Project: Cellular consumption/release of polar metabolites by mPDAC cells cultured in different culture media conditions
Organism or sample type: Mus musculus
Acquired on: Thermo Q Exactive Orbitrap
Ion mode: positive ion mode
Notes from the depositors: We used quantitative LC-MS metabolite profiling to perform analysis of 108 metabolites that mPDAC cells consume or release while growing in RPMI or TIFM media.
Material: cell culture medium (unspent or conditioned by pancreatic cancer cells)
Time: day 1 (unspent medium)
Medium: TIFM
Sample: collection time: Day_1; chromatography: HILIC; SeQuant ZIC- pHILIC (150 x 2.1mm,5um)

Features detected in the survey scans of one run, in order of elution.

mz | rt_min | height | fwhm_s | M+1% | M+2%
301.952 | 10.87 | 1.6e5 | 18 | - | -
92.483 | 10.87 | 1.4e5 | 15 | - | -
74.210 | 10.87 | 1.2e5 | 9 | - | -
74.228 | 10.87 | 1.2e5 | 11 | - | -
75.486 | 10.87 | 1.2e5 | 11 | - | -
82.647 | 10.87 | 1.1e5 | 21 | - | -
112.157 | 10.89 | 4.7e5 | 17 | - | -
305.146 | 10.89 | 2.2e5 | 8 | - | -
206.085 | 10.89 | 2.2e5 | 14 | - | -
608.090 | 10.89 | 2.0e5 | 20 | - | -
586.857 | 10.89 | 1.7e5 | 23 | - | -
271.362 | 10.89 | 1.6e5 | 14 | - | -
85.261 | 10.89 | 1.3e5 | 18 | - | -
73.611 | 10.89 | 1.1e5 | 19 | - | -
155.739 | 10.89 | 1.1e5 | 20 | - | -
455.312 | 10.89 | 1.0e5 | 12 | - | -
384.323 | 10.91 | 1.4e5 | 15 | - | -
94.785 | 10.91 | 1.3e5 | 12 | - | -
212.087 | 10.93 | 3.4e5 | 12 | - | -
424.004 | 10.93 | 1.8e5 | 10 | - | -
642.173 | 10.93 | 1.8e5 | 14 | - | -
97.534 | 10.93 | 1.4e5 | 27 | - | -
110.072 | 10.93 | 1.4e5 | 11 | - | -
152.945 | 10.93 | 1.1e5 | 12 | - | -
80.151 | 10.93 | 1.1e5 | 12 | - | -
162.613 | 10.93 | 1.1e5 | 8 | - | -
128.954 | 10.95 | 2.1e5 | 14 | - | -
157.074 | 10.95 | 1.3e5 | 11 | - | -
310.152 | 10.97 | 5.4e5 | 11 | - | -
104.087 | 10.97 | 3.0e5 | 20 | - | -
176.067 | 10.97 | 2.6e5 | 14 | - | -
79.029 | 10.97 | 2.3e5 | 41 | - | -
86.097 | 10.97 | 1.3e5 | 7 | - | -
188.462 | 10.97 | 1.2e5 | 10 | - | -
174.088 | 10.97 | 1.1e5 | 22 | - | -
320.608 | 10.97 | 9.7e4 | 11 | - | -
74.237 | 10.97 | 9.5e4 | 10 | - | -
105.042 | 10.99 | 8.3e5 | 20 | - | -
553.860 | 10.99 | 1.8e5 | 8 | - | -
90.092 | 10.99 | 1.6e5 | 41 | - | -
437.021 | 10.99 | 1.0e5 | 10 | - | -
104.123 | 11.01 | 5.7e5 | 18 | - | -
137.083 | 11.01 | 1.5e5 | 11 | - | -
332.134 | 11.01 | 1.5e5 | 7 | - | -
335.044 | 11.01 | 1.4e5 | 10 | - | -
310.311 | 11.01 | 1.4e5 | 60 | - | -
274.991 | 11.01 | 1.3e5 | 6 | - | -
74.060 | 11.01 | 1.0e5 | 18 | - | -
232.649 | 11.01 | 9.3e4 | 13 | - | -
433.242 | 11.01 | 9.2e4 | 25 | - | -
100.112 | 11.03 | 8.7e5 | 29 | - | -
261.122 | 11.03 | 4.1e5 | 14 | - | -
271.028 | 11.03 | 3.3e5 | 10 | - | -
372.191 | 11.03 | 1.9e5 | 8 | - | -
134.081 | 11.03 | 1.5e5 | 59 | - | -
112.087 | 11.03 | 1.1e5 | 14 | - | -
263.014 | 11.05 | 5.0e5 | 10 | - | -
240.128 | 11.05 | 3.2e5 | 12 | - | -
271.134 | 11.05 | 2.2e5 | 18 | - | -
377.146 | 11.05 | 2.1e5 | 14 | - | -
318.199 | 11.05 | 1.6e5 | 12 | - | -
123.056 | 11.05 | 9.3e4 | 16 | - | -
104.075 | 11.05 | 8.7e4 | 8 | - | -
89.071 | 11.05 | 8.3e4 | 12 | - | -
89.217 | 11.05 | 6.5e4 | 12 | - | -
82.048 | 11.05 | 4.8e4 | 8 | - | -
74.215 | 11.05 | 4.3e4 | 7 | - | -
288.177 | 11.07 | 8.7e5 | 10 | - | -
185.991 | 11.07 | 3.2e5 | 8 | - | -
271.182 | 11.07 | 1.7e5 | 10 | - | -
314.215 | 11.07 | 1.7e5 | 13 | - | -
241.986 | 11.07 | 1.1e5 | 8 | - | -
89.079 | 11.07 | 9.1e4 | 13 | - | -
201.088 | 11.07 | 8.9e4 | 19 | - | -
343.090 | 11.07 | 7.2e4 | 10 | - | -
99.431 | 11.07 | 6.9e4 | 8 | - | -
107.608 | 11.07 | 6.3e4 | 6 | - | -
139.098 | 11.09 | 6.6e5 | 25 | - | -
266.110 | 11.09 | 3.8e5 | 11 | - | -
240.167 | 11.09 | 3.4e5 | 7 | - | -
163.098 | 11.09 | 2.6e5 | 23 | - | -
95.061 | 11.09 | 2.2e5 | 50 | - | -
327.010 | 11.09 | 1.6e5 | 7 | - | -
394.028 | 11.09 | 1.3e5 | 11 | - | -
207.973 | 11.09 | 1.3e5 | 5 | - | -
349.055 | 11.09 | 1.2e5 | 13 | - | -
248.043 | 11.09 | 9.9e4 | 11 | - | -
242.159 | 11.09 | 8.1e4 | 12 | - | -
349.213 | 11.09 | 7.9e4 | 7 | - | -
394.353 | 11.09 | 7.6e4 | 11 | - | -
189.149 | 11.09 | 6.0e4 | 13 | - | -
174.128 | 11.09 | 5.2e4 | 16 | - | -
164.009 | 11.11 | 5.6e5 | 14 | - | -
205.035 | 11.11 | 3.3e5 | 13 | - | -
265.101 | 11.11 | 2.4e5 | 7 | - | -
446.047 | 11.11 | 1.5e5 | 6 | - | -
299.196 | 11.11 | 1.1e5 | 6 | - | -
136.043 | 11.11 | 1.0e5 | 14 | - | -
523.468 | 11.11 | 9.4e4 | 11 | - | -
383.178 | 11.11 | 9.2e4 | 10 | - | -
271.190 | 11.11 | 8.4e4 | 7 | - | -
103.087 | 11.11 | 7.3e4 | 14 | - | -
151.097 | 11.11 | 7.0e4 | 11 | - | -
268.105 | 11.11 | 6.7e4 | 10 | - | -
235.081 | 11.11 | 6.0e4 | 7 | - | -
262.051 | 11.13 | 7.0e5 | 8 | - | -
220.004 | 11.13 | 4.6e5 | 10 | - | -
305.028 | 11.13 | 4.4e5 | 10 | - | -
231.027 | 11.13 | 3.4e5 | 17 | - | -
424.065 | 11.13 | 2.1e5 | 8 | - | -
423.998 | 11.13 | 1.7e5 | 10 | - | -
343.013 | 11.13 | 1.4e5 | 7 | - | -
230.140 | 11.13 | 1.2e5 | 169 | - | -
144.031 | 11.13 | 8.9e4 | 11 | - | -
287.193 | 11.13 | 7.2e4 | 7 | - | -
149.061 | 11.13 | 5.1e4 | 8 | - | -
464.296 | 11.13 | 4.9e4 | 8 | - | -
243.120 | 11.15 | 3.4e5 | 8 | - | -
235.093 | 11.15 | 2.8e5 | 8 | - | -
353.115 | 11.15 | 2.2e5 | 8 | - | -
140.082 | 11.15 | 1.7e5 | 30 | - | -
308.092 | 11.15 | 1.5e5 | 10 | - | -
212.106 | 11.15 | 1.5e5 | 36 | - | -
283.968 | 11.15 | 1.2e5 | 7 | - | -
513.066 | 11.15 | 1.1e5 | 7 | - | -
321.953 | 11.15 | 1.0e5 | 6 | - | -
318.125 | 11.15 | 9.8e4 | 12 | - | -
159.459 | 11.15 | 7.3e4 | 8 | - | -
213.095 | 11.15 | 6.8e4 | 6 | - | -
168.069 | 11.15 | 6.5e4 | 12 | - | -
294.449 | 11.15 | 6.2e4 | 6 | - | -
283.046 | 11.17 | 9.0e5 | 11 | - | -
143.030 | 11.17 | 2.4e5 | 13 | - | -
306.132 | 11.17 | 2.3e5 | 6 | - | -
137.046 | 11.17 | 1.7e5 | 66 | - | -
128.071 | 11.17 | 1.4e5 | 46 | - | -
422.979 | 11.17 | 1.0e5 | 6 | - | -
403.005 | 11.17 | 8.3e4 | 5 | - | -
392.288 | 11.17 | 6.5e4 | 16 | - | -
141.066 | 11.17 | 4.8e4 | 18 | - | -
372.046 | 11.19 | 2.3e5 | 12 | - | -
424.007 | 11.19 | 1.5e5 | 14 | - | -
356.372 | 11.19 | 9.4e4 | 20 | - | -
261.986 | 11.19 | 8.9e4 | 10 | - | -
253.009 | 11.21 | 1.9e5 | 20 | - | -
379.937 | 11.21 | 1.3e5 | 8 | - | -
299.971 | 11.21 | 1.3e5 | 8 | - | -
161.097 | 11.21 | 8.9e4 | 89 | - | -
401.919 | 11.21 | 8.0e4 | 10 | - | -
479.922 | 11.21 | 7.2e4 | 4 | - | -
188.129 | 11.21 | 6.8e4 | 13 | - | -
254.043 | 11.21 | 4.8e4 | 8 | - | -
212.065 | 11.21 | 4.2e4 | 7 | - | -
248.054 | 11.23 | 4.0e5 | 18 | - | -
213.016 | 11.23 | 1.6e5 | 11 | - | -
250.989 | 11.23 | 7.8e4 | 25 | - | -
204.087 | 11.23 | 6.8e4 | 40 | - | -
199.108 | 11.23 | 6.2e4 | 28 | - | -
102.128 | 11.23 | 6.2e4 | 10 | - | -
203.007 | 11.23 | 5.8e4 | 47 | - | -
97.029 | 11.23 | 5.7e4 | 10 | - | -
228.233 | 11.23 | 5.5e4 | 20 | - | -
158.101 | 11.23 | 5.4e4 | 49 | - | -
278.249 | 11.23 | 4.2e4 | 23 | - | -
655.858 | 11.23 | 3.7e4 | 7 | - | -
166.108 | 11.25 | 2.4e5 | 165 | - | -
459.904 | 11.25 | 1.5e5 | 8 | - | -
481.885 | 11.25 | 7.5e4 | 8 | - | -
94.053 | 11.25 | 5.0e4 | 26 | - | -
176.962 | 11.25 | 5.0e4 | 19 | - | -
457.940 | 11.25 | 5.0e4 | 7 | - | -
680.480 | 11.25 | 4.4e4 | 36 | - | -
477.914 | 11.25 | 3.7e4 | 6 | - | -
324.060 | 11.27 | 3.2e5 | 13 | - | -
131.163 | 11.27 | 5.5e4 | 19 | - | -
129.076 | 11.27 | 5.3e4 | 49 | - | -
238.156 | 11.27 | 4.9e4 | 11 | - | -
186.113 | 11.27 | 3.9e4 | 103 | - | -
416.861 | 11.29 | 2.4e5 | 8 | - | -
433.888 | 11.29 | 1.6e5 | 10 | - | -
531.866 | 11.29 | 1.0e5 | 10 | - | -
557.861 | 11.29 | 7.0e4 | 10 | - | -
159.520 | 11.29 | 6.3e4 | 29 | - | -
676.752 | 11.29 | 5.0e4 | 10 | - | -
460.868 | 11.29 | 4.9e4 | 16 | - | -
638.094 | 11.29 | 4.7e4 | 11 | - | -
416.216 | 11.29 | 4.2e4 | 20 | - | -
671.798 | 11.29 | 4.1e4 | 11 | - | -
414.898 | 11.29 | 4.0e4 | 7 | - | -
103.956 | 11.29 | 3.7e4 | 103 | - | -
358.877 | 11.31 | 2.0e5 | 17 | - | -
438.843 | 11.31 | 1.7e5 | 11 | - | -
353.922 | 11.31 | 1.6e5 | 12 | - | -
414.885 | 11.31 | 8.5e4 | 18 | - | -
132.082 | 11.31 | 7.3e4 | 20 | - | -
402.057 | 11.31 | 4.3e4 | 16 | - | -
654.771 | 11.31 | 4.2e4 | 5 | - | -
400.902 | 11.31 | 4.0e4 | 10 | - | -
230.099 | 11.33 | 8.9e5 | 13 | - | -
336.895 | 11.33 | 2.0e5 | 13 | - | -
